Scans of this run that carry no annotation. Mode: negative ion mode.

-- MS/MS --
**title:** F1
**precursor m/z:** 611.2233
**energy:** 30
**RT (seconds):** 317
244.081|1.000

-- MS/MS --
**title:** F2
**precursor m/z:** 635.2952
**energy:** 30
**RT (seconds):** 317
359.119|0.107
591.307|0.068
617.250|0.023
635.300|1.000

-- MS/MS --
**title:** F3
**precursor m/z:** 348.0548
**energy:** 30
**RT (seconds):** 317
42.998|0.142
114.023|0.173
120.975|0.238
138.988|0.510
149.042|0.132
175.034|0.215
182.083|0.146
190.047|0.634
193.039|0.150
193.056|0.451
208.060|0.351
226.076|0.163
234.059|0.248
237.042|1.000

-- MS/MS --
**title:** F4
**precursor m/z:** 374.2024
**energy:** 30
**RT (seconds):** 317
41.017|0.025
74.027|0.166
172.106|0.252
200.042|0.272
227.141|0.290
252.132|0.122
287.173|0.196
327.156|0.070
344.191|1.000

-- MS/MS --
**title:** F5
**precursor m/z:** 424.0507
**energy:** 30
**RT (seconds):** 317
61.987|0.291
244.079|0.577
284.047|0.156
326.066|1.000

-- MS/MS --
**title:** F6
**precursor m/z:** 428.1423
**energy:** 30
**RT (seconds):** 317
59.013|0.569
134.045|1.000
145.101|0.297

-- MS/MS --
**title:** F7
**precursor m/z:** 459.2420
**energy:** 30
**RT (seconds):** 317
411.226|1.000
415.198|0.804

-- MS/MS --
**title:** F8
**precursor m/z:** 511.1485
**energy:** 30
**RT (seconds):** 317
150.055|0.472
182.075|0.058
244.089|1.000
248.057|0.135
265.151|0.070
265.161|0.023
266.060|0.443
266.149|0.070

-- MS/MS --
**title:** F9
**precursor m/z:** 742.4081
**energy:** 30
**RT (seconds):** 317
698.376|0.263
742.416|1.000

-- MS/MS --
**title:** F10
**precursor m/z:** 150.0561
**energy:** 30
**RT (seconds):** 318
121.034|1.000

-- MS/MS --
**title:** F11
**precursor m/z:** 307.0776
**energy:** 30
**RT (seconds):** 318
61.989|0.925
99.006|0.025
110.059|0.044
122.062|0.023
127.068|0.048
142.087|0.061
143.064|0.021
150.057|1.000
158.082|0.064
167.057|0.458
168.069|0.021
182.083|0.045
185.067|0.096
200.090|0.080
226.075|0.050
244.082|0.214

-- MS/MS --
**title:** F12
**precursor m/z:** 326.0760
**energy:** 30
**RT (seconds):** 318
87.048|0.132
108.044|0.147
110.063|0.148
150.054|0.346
150.063|0.778
207.030|0.203
244.094|0.661
248.045|1.000

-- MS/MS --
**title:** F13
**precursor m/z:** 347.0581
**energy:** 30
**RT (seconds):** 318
119.982|0.066
137.992|0.213
150.056|0.222
175.027|0.319
190.051|0.707
192.057|0.502
236.048|0.278
248.982|1.000

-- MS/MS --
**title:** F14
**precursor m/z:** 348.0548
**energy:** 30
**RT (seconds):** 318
41.999|0.083
94.986|0.083
120.976|0.141
120.986|0.047
123.061|0.189
138.985|0.503
149.049|0.104
150.057|0.105
167.046|0.165
167.060|0.276
175.029|0.818
190.047|1.000
193.039|0.741
193.058|0.534
207.037|0.123
208.057|0.770
209.066|0.062
226.065|0.353
228.058|0.258
237.040|0.328
237.054|0.328
252.065|0.542
252.999|0.136
271.022|0.878

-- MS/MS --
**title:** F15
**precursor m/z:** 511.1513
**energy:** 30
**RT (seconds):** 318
142.088|0.022
150.056|0.121
168.064|0.032
200.100|0.053
208.061|0.054
226.071|0.084
244.084|1.000
248.053|0.102
266.054|0.096
266.159|0.076
511.149|0.287

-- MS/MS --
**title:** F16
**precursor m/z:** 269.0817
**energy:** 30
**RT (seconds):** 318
149.045|1.000

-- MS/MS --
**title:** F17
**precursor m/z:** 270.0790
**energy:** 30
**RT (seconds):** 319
43.002|0.134
61.006|0.480
149.045|1.000

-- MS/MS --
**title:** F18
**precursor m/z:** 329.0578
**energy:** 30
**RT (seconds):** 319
61.992|0.246
126.058|0.044
150.051|1.000
167.061|0.353
185.064|0.265
244.083|0.061
248.981|0.062

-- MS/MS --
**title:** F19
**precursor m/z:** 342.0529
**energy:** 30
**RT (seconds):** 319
150.058|0.343
167.067|0.827
209.999|0.232
244.086|1.000
269.022|0.131

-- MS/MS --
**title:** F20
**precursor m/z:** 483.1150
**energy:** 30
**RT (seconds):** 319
224.051|0.218
483.119|1.000

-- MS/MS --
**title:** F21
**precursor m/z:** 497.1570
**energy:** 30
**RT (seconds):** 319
144.033|0.049
150.057|0.248
171.008|0.318
182.087|0.219
244.078|0.380
252.075|0.064
270.076|1.000

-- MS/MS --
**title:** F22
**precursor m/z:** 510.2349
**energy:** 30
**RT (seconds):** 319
265.145|1.000

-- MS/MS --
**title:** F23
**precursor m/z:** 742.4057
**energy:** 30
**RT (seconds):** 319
698.377|1.000

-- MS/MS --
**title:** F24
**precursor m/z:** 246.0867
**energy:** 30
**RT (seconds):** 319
71.014|0.275
110.063|0.171
124.046|0.182
136.038|0.127
150.054|1.000
167.056|0.704
169.057|0.566
169.071|0.566

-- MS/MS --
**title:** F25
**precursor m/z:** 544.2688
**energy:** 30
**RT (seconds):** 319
244.081|0.104
282.078|0.028
500.275|0.074
514.249|0.528
544.272|1.000

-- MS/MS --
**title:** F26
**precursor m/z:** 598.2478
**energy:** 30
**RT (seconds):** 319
150.052|0.031
244.082|1.000
245.087|0.673
402.851|0.085

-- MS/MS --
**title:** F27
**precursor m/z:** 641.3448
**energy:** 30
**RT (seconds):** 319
579.322|0.225
597.324|1.000
641.351|0.829

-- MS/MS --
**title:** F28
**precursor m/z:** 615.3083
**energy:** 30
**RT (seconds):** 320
329.159|0.011
514.273|0.005
571.279|0.130
615.308|1.000

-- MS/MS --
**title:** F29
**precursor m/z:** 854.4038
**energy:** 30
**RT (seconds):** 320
614.668|0.035
780.591|0.010
854.400|1.000

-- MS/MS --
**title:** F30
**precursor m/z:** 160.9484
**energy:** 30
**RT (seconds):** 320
59.015|0.139
60.994|1.000
61.019|0.032
72.970|0.173

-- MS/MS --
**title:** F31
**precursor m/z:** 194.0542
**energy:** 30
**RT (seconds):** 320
66.001|0.045
78.960|0.049
95.025|1.000

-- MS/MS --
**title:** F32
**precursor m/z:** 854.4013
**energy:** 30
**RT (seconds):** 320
156.994|0.021
712.627|0.015
712.646|0.030
792.583|0.080
854.411|1.000

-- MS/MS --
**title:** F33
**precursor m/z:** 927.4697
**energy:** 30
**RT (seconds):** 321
927.410|0.022
927.473|1.000

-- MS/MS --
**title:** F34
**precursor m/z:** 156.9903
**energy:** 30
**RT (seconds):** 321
59.014|1.000

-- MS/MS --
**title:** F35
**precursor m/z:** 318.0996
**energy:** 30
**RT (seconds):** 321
61.988|0.323
169.086|1.000
250.231|0.487
250.696|0.649

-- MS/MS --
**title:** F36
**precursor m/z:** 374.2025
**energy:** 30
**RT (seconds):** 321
144.110|0.910
156.114|0.710
174.125|1.000
200.041|0.268
327.173|0.686

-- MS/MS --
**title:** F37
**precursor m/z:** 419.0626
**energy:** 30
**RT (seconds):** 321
84.991|0.055
112.987|0.339
145.014|0.937
146.016|0.024
182.921|0.337
220.882|0.207
222.911|0.119
231.034|0.151
299.037|0.069
320.830|0.268
320.852|0.107
359.041|1.000
419.063|0.285

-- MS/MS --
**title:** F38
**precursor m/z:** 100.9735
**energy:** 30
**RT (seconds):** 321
56.984|1.000
59.966|0.128

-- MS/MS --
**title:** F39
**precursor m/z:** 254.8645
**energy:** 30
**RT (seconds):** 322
59.014|1.000
100.974|0.022
198.896|0.054

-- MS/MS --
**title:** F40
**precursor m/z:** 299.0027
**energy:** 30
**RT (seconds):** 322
59.015|0.719
60.995|0.031
72.972|0.021
98.949|0.590
100.974|0.026
102.974|0.021
156.936|0.031
157.035|0.222
182.919|0.024
198.882|0.022
198.894|0.111
200.896|0.037
201.025|0.251
236.861|1.000

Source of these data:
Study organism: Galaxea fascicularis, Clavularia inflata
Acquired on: ABI Sciex 6600 TripleTOF
Treatment: control (27 °C)
Time: 72 h
Method: HILIC, negative mode
Material: whole coral holobiont
Sample: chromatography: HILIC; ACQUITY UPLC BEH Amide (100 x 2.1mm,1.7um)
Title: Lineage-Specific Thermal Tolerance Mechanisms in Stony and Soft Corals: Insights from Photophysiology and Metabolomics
